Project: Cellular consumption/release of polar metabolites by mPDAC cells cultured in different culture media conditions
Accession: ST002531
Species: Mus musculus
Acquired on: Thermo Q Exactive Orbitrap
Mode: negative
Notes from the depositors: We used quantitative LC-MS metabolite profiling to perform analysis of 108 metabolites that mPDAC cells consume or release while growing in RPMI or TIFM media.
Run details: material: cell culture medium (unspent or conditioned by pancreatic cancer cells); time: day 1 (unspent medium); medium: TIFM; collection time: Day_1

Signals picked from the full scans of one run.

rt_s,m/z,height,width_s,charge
649,77.970,2.0e4,34,-
650,118.042,2.0e5,17,-
650,87.009,2.0e5,13,-
650,313.131,4.4e4,8,-
650,134.866,4.2e4,18,-
650,463.881,3.0e4,11,-
650,179.040,2.7e4,8,-
650,281.140,2.4e4,5,-
650,206.211,2.4e4,18,-
650,159.068,2.4e4,23,-
650,98.810,2.1e4,11,-
650,143.109,2.0e4,33,-
650,463.591,1.9e4,11,-
650,436.946,1.9e4,9,-
651,606.079,2.4e5,13,1
651,328.984,2.2e5,9,1
651,94.984,1.1e5,23,-
651,99.010,1.1e5,12,-
651,296.040,7.4e4,13,-
651,145.052,3.0e4,25,-
651,334.000,2.4e4,7,-
651,154.052,2.2e4,18,-
651,160.084,2.0e4,15,-
651,103.041,1.9e4,23,-
653,250.009,7.4e4,11,-
653,295.069,6.9e4,9,-
653,346.994,6.2e4,9,-
653,238.130,3.8e4,18,-
653,232.030,3.7e4,34,-
653,188.094,2.9e4,30,-
653,210.093,2.6e4,12,-
653,115.002,2.4e4,9,-
653,148.051,2.2e4,23,-
653,125.901,2.2e4,30,-
653,401.009,2.2e4,12,-
653,301.904,2.0e4,30,-
654,180.062,2.4e5,12,-
654,168.992,2.3e5,12,-
654,198.956,1.9e5,81,-
654,327.987,5.9e4,11,-
654,132.924,5.7e4,36,-
654,132.869,4.7e4,21,-
654,324.948,4.2e4,13,-
654,237.952,3.6e4,17,-
654,302.536,3.3e4,12,-
654,354.029,3.2e4,14,-
654,159.537,2.8e4,14,-
654,256.022,2.8e4,13,-
654,345.013,2.5e4,9,-
654,753.676,2.2e4,11,-
654,78.900,2.2e4,5,-
654,191.283,2.0e4,8,-
654,116.532,2.0e4,8,-
655,320.998,2.0e5,12,1
655,117.016,8.6e4,12,-
655,134.037,6.5e4,9,-
655,94.973,5.2e4,12,-
655,246.970,4.9e4,13,-
655,281.013,4.6e4,11,-
655,188.941,4.5e4,13,-
655,117.008,4.2e4,9,-
655,147.015,3.9e4,6,-
655,159.420,2.0e4,15,-
656,320.014,2.0e5,15,-
656,398.976,6.1e4,11,-
656,258.923,5.0e4,65,-
656,336.901,3.3e4,18,-
656,263.099,3.1e4,20,-
656,140.920,3.0e4,25,-
656,278.003,3.0e4,13,-
656,116.036,2.7e4,11,-
656,135.046,2.1e4,20,-
657,325.030,1.1e5,15,-
657,154.063,6.9e4,14,-
657,281.110,5.5e4,10,-
657,290.987,3.3e4,12,-
657,184.970,3.3e4,15,-
657,194.941,2.0e4,10,-
659,94.985,1.3e5,16,-
659,138.989,1.1e5,86,-
659,233.926,9.3e4,8,-
659,116.929,7.6e4,23,-
659,313.934,7.5e4,11,-
659,286.914,6.8e4,11,-
659,234.923,5.5e4,10,-
659,236.955,4.9e4,14,-
659,277.966,4.5e4,17,-
659,292.894,3.3e4,8,-
659,155.948,3.3e4,12,-
659,397.992,3.2e4,19,-
659,342.958,3.2e4,10,-
659,298.916,2.9e4,11,-
659,311.904,2.7e4,8,-
659,156.945,2.5e4,8,-
659,134.962,2.3e4,12,-
659,134.974,2.2e4,17,-
660,194.907,2.4e5,33,-
660,310.904,1.0e5,8,-
660,297.975,6.0e4,12,-
660,94.986,5.3e4,19,-
